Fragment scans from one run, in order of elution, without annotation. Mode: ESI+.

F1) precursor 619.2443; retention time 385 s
data = [(619.2438, 10000)]

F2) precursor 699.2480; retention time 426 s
data = [(458.1054, 430), (460.0988, 518), (562.2197, 710), (598.1985, 4097), (599.2028, 1255), (600.1954, 1938), (601.1953, 640), (663.2642, 553), (699.2467, 10000)]

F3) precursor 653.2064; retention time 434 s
data = [(617.2254, 134), (653.2040, 10000)]

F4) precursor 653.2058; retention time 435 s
data = [(653.2043, 10000), (653.4778, 188)]

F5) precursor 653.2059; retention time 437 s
data = [(653.2044, 10000), (653.3118, 207)]

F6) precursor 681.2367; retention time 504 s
data = [(678.3692, 393), (681.2361, 10000)]

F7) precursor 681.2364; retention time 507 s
data = [(680.3822, 728), (681.2352, 10000), (681.3190, 273), (681.3839, 497)]

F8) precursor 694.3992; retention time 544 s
data = [(637.3769, 241), (650.3727, 354), (651.3679, 166), (676.3856, 298), (692.3804, 259), (694.3981, 10000)]

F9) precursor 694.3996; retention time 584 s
data = [(580.2901, 486), (650.3712, 545), (694.3983, 10000)]

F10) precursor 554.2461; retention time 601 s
data = [(413.2633, 549), (484.2470, 533), (518.2213, 500), (536.2355, 1549), (537.2396, 557), (554.2441, 10000)]

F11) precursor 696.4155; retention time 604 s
data = [(560.2589, 1133), (561.2666, 412), (582.3106, 685), (593.3854, 289), (639.3888, 247), (652.3884, 649), (653.3900, 273), (658.3656, 252), (666.4006, 330), (678.4028, 592), (679.4042, 345), (694.4004, 469), (696.4138, 10000)]

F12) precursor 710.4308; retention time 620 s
data = [(578.3123, 670), (596.3301, 525), (666.4001, 603), (692.4133, 893), (710.4297, 10000)]

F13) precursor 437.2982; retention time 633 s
data = [(205.1306, 623), (206.1157, 1422), (207.1210, 561), (211.1309, 2991), (267.1709, 914), (268.1708, 582), (270.2410, 1111), (271.2474, 529), (298.2383, 2410), (299.2434, 623), (320.2189, 10000), (321.2220, 3582), (322.2248, 696), (323.1917, 976), (338.2287, 1537), (437.2971, 5732)]

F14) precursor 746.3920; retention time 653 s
data = [(415.2292, 906), (512.2434, 1185), (513.2452, 434), (519.3499, 1059), (626.3494, 10000), (627.3523, 3025), (628.3524, 465), (638.3485, 914), (656.3586, 4658), (657.3622, 1322), (658.3618, 423), (678.4022, 6646), (679.4079, 1573), (680.4130, 480)]

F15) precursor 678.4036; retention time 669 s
data = [(200.9529, 778), (544.2675, 2939), (545.2728, 823), (575.3746, 488), (678.4028, 10000)]

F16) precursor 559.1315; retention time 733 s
data = [(207.0322, 737), (208.0336, 259), (209.0313, 212), (216.9428, 144), (223.0658, 597), (224.0646, 347), (225.0463, 162), (225.0611, 382), (266.9999, 658), (267.9984, 611), (268.9975, 541), (281.0514, 599), (282.0523, 403), (283.0465, 503), (341.0194, 144), (355.0706, 541), (356.0691, 758), (357.0665, 632), (559.1302, 10000)]

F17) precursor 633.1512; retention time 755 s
data = [(149.0479, 89), (207.0331, 362), (208.0336, 194), (209.0305, 141), (223.0645, 631), (224.0647, 238), (225.0623, 153), (266.9992, 924), (268.0005, 306), (268.9973, 390), (269.9984, 53), (281.0514, 679), (282.0516, 331), (283.0496, 338), (284.0495, 98), (285.0093, 151), (286.0073, 51), (287.0087, 53), (297.0824, 94), (299.0614, 76), (341.0181, 527), (342.0179, 209), (343.0155, 303), (344.0161, 91), (355.0696, 1068), (356.0701, 903), (357.0685, 617), (358.0680, 295), (359.0255, 62), (359.0645, 74), (361.0248, 85), (371.0997, 63), (430.0871, 61), (431.0887, 70), (633.1495, 10000)]

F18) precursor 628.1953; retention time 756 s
data = [(147.0686, 480), (207.0338, 2377), (223.0650, 3379), (224.0651, 664), (225.0441, 464), (266.9995, 5273), (267.9994, 1171), (268.9983, 720), (281.0512, 3894), (282.0527, 883), (283.0494, 596), (285.0099, 745), (299.0622, 488), (341.0179, 3389), (342.0187, 877), (343.0161, 569), (355.0699, 10000), (356.0703, 2170), (357.0675, 1667), (358.0682, 428), (371.1006, 583), (429.0877, 414)]

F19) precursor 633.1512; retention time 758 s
data = [(147.0697, 61), (149.0479, 75), (191.0013, 72), (207.0334, 574), (208.0336, 173), (223.0649, 703), (224.0646, 299), (225.0618, 215), (226.9516, 85), (266.9996, 879), (268.0002, 390), (268.9979, 385), (269.9973, 124), (281.0515, 842), (282.0522, 449), (283.0477, 286), (284.0496, 58), (285.0093, 149), (286.0092, 104), (287.0075, 86), (299.0602, 118), (341.0177, 435), (342.0179, 233), (343.0150, 309), (345.0116, 68), (355.0688, 1366), (356.0700, 733), (357.0681, 975), (358.0681, 312), (359.0676, 90), (360.0271, 69), (372.1001, 137), (373.0977, 130), (430.0873, 70), (431.0882, 72), (633.1495, 10000)]

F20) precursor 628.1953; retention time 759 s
data = [(147.0691, 728), (149.0478, 997), (207.0337, 3489), (208.0348, 508), (216.9418, 746), (223.0650, 4448), (224.0663, 698), (225.0449, 1010), (225.0625, 783), (265.0179, 526), (266.9993, 6914), (267.9993, 1340), (268.9961, 1261), (281.0508, 6504), (282.0523, 1866), (283.0506, 685), (285.0095, 722), (287.0052, 477), (299.0619, 698), (341.0177, 3330), (342.0187, 1102), (343.0168, 728), (355.0697, 10000), (356.0698, 3420), (357.0675, 1848), (358.0720, 698), (359.0284, 894), (371.1017, 881), (429.0868, 520), (430.0881, 465)]

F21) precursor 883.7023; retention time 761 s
data = [(200.9537, 817), (226.9528, 617), (881.7043, 4197), (883.7012, 10000)]

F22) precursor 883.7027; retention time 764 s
data = [(200.9534, 499), (226.9536, 662), (881.7059, 3647), (883.7014, 10000)]

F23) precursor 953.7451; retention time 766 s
data = [(158.9653, 533), (200.9529, 454), (226.9518, 848), (311.3161, 411), (697.6191, 472), (951.8697, 428), (953.7445, 10000)]

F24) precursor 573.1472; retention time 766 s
data = [(207.0347, 500), (207.0683, 266), (209.0300, 303), (223.0652, 578), (224.0670, 248), (237.0798, 1294), (238.0800, 711), (239.0778, 803), (266.9995, 573), (268.0002, 381), (268.9978, 495), (281.0503, 1427), (282.0519, 1372), (283.0502, 1234), (299.0617, 294), (300.0641, 220), (301.2120, 739), (302.2142, 238), (341.0164, 284), (342.0174, 243), (343.0155, 262), (355.0684, 890), (356.0707, 757), (357.0671, 629), (551.5181, 385), (573.1463, 10000)]

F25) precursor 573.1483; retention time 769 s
data = [(207.0331, 1122), (223.0633, 583), (225.0600, 887), (226.9498, 595), (237.0800, 1482), (238.0793, 651), (239.0777, 640), (267.0006, 943), (268.9959, 842), (281.0522, 1437), (282.0525, 1718), (283.0512, 1010), (301.2120, 2178), (341.0212, 539), (356.0708, 1346), (357.0680, 752), (573.1468, 10000)]

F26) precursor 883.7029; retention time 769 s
data = [(226.9529, 363), (411.1861, 596), (437.1850, 295), (783.6920, 307), (881.7056, 3787), (883.7016, 10000)]

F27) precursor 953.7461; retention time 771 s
data = [(200.9546, 421), (226.9523, 391), (297.2968, 463), (301.2105, 620), (411.1835, 367), (529.4318, 319), (530.4333, 289), (953.7446, 10000)]

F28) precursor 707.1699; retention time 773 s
data = [(147.0686, 153), (149.0476, 70), (207.0334, 359), (208.0347, 126), (209.0329, 69), (223.0649, 415), (224.0660, 154), (225.0629, 112), (266.9997, 643), (267.9996, 293), (268.9973, 195), (281.0521, 651), (282.0518, 396), (283.0500, 199), (285.0099, 95), (286.0096, 63), (297.0830, 71), (299.0623, 71), (341.0175, 778), (342.0178, 523), (343.0165, 372), (344.0147, 94), (355.0696, 1331), (356.0706, 839), (357.0683, 606), (358.0674, 170), (359.0286, 62), (359.0662, 97), (360.0265, 70), (361.0280, 60), (371.1005, 71), (372.1018, 64), (429.0876, 135), (430.0880, 145), (431.0849, 122), (707.1689, 10000)]

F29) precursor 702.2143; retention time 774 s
data = [(147.0684, 578), (207.0337, 1652), (223.0649, 2695), (224.0663, 422), (266.9996, 3630), (268.0004, 641), (268.9977, 402), (281.0518, 4514), (282.0525, 1100), (283.0490, 463), (285.0103, 424), (299.0622, 435), (341.0182, 5347), (342.0182, 1462), (343.0154, 868), (355.0702, 10000), (356.0705, 2151), (357.0683, 1351), (359.0287, 588), (371.1013, 723), (429.0892, 1154), (430.0892, 450)]

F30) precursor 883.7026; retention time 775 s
data = [(301.2113, 269), (336.9250, 216), (881.7038, 3704), (881.8654, 216), (883.7014, 10000)]

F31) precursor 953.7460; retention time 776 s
data = [(193.0546, 257), (226.9518, 208), (277.1458, 217), (297.2985, 408), (301.2108, 222), (699.6221, 235), (950.8262, 257), (951.7307, 266), (953.7444, 10000)]

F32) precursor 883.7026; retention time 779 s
data = [(200.9562, 249), (226.9528, 271), (336.9260, 187), (881.7046, 4473), (883.7021, 10000)]

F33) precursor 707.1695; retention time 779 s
data = [(158.9682, 696), (190.9443, 348), (200.9526, 489), (207.0348, 881), (223.0649, 1111), (224.0642, 437), (226.9527, 570), (267.0005, 1037), (267.9994, 496), (268.9976, 585), (281.0511, 1318), (282.0525, 1141), (283.0479, 563), (300.9145, 356), (341.0186, 904), (342.0183, 1340), (343.0150, 726), (355.0693, 2000), (356.0708, 889), (357.0676, 696), (358.0684, 356), (367.3010, 607), (429.0854, 370), (704.2075, 444), (707.1693, 10000)]

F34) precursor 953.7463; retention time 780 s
data = [(158.9669, 171), (179.0033, 292), (200.9525, 154), (226.9536, 305), (277.1473, 177), (278.1483, 164), (297.2968, 364), (315.3069, 204), (445.3365, 295), (529.4308, 276), (949.8217, 167), (953.7454, 10000)]

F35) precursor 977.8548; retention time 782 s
data = [(158.9658, 776), (200.9548, 456), (226.9512, 599), (937.8587, 361), (938.8624, 476), (939.8657, 429), (974.7164, 381), (977.8519, 10000)]

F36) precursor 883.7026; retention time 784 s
data = [(158.9660, 207), (200.9528, 192), (226.9534, 332), (413.2672, 825), (772.6801, 325), (881.7061, 4326), (883.7028, 10000)]

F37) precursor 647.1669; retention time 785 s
data = [(147.0675, 214), (174.9545, 124), (207.0330, 421), (207.0699, 89), (208.0344, 103), (209.0313, 120), (221.0858, 158), (223.0640, 430), (224.0654, 112), (225.0630, 115), (237.0800, 1292), (238.0809, 714), (239.0777, 420), (265.0228, 84), (266.9996, 1223), (267.9998, 581), (268.9963, 455), (281.0514, 1068), (282.0527, 502), (283.0504, 327), (284.0496, 89), (285.0102, 107), (286.0111, 104), (310.9274, 104), (311.0985, 92), (341.0175, 657), (342.0179, 344), (343.0154, 371), (355.0698, 1730), (356.0709, 1121), (357.0681, 1024), (358.0695, 343), (359.0639, 165), (429.0883, 88), (441.2909, 122), (647.1650, 10000)]

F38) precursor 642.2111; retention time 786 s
data = [(147.0686, 591), (207.0339, 1034), (221.0854, 750), (223.0650, 1375), (237.0803, 6802), (238.0812, 1080), (239.0789, 598), (266.9994, 4888), (268.0000, 1135), (268.9977, 714), (281.0515, 4607), (282.0517, 1199), (283.0488, 581), (285.0099, 627), (299.0621, 484), (341.0178, 3291), (342.0185, 735), (343.0153, 640), (355.0699, 10000), (356.0705, 2676), (357.0673, 1680), (358.0673, 428), (359.0287, 482), (371.1005, 493), (429.0886, 419)]

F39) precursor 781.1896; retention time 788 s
data = [(147.0682, 168), (207.0338, 303), (223.0647, 526), (224.0648, 126), (225.0626, 150), (266.9996, 742), (267.9994, 271), (268.9981, 186), (281.0515, 1060), (282.0523, 412), (283.0495, 315), (285.0100, 124), (297.0832, 94), (299.0625, 126), (341.0182, 1083), (342.0186, 561), (343.0165, 387), (344.0146, 93), (355.0700, 2113), (356.0704, 883), (357.0682, 846), (358.0672, 205), (359.0277, 119), (371.1016, 202), (372.1026, 127), (373.0980, 113), (415.0376, 92), (429.0884, 307), (430.0889, 192), (431.0873, 157), (781.1880, 10000)]

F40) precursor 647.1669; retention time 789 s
data = [(174.9540, 582), (200.9535, 563), (207.0303, 360), (208.0333, 341), (216.9424, 369), (222.0861, 232), (223.0666, 635), (226.9536, 222), (237.0808, 1340), (238.0808, 568), (239.0780, 687), (242.9415, 284), (266.9989, 1553), (268.0000, 843), (268.9981, 771), (281.0513, 1207), (282.0505, 710), (283.0493, 720), (285.0111, 350), (310.9241, 346), (341.0182, 781), (342.0196, 762), (343.0147, 355), (347.1761, 256), (355.0702, 1676), (356.0709, 1302), (357.0673, 1459), (358.0677, 701), (441.2906, 483), (591.3982, 308), (647.1653, 10000)]

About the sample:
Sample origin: Streptomyces
Instrument: Bruker maXis ESI Quadrupole TOF
Preparation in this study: Strains grown on YPM agar up to 14 days; agar cores extracted with MeOH, SPE (Evolute ABN), C18 UPLC with water/MeOH 0.1% formic acid gradient, Bruker maXis Q-TOF positive ESI, m/z 150-1550.
Medium: YPM agar
Extract: methanol, solid phase extraction
Material: agar culture extract
Keywords: Streptomyces, Insect-associated
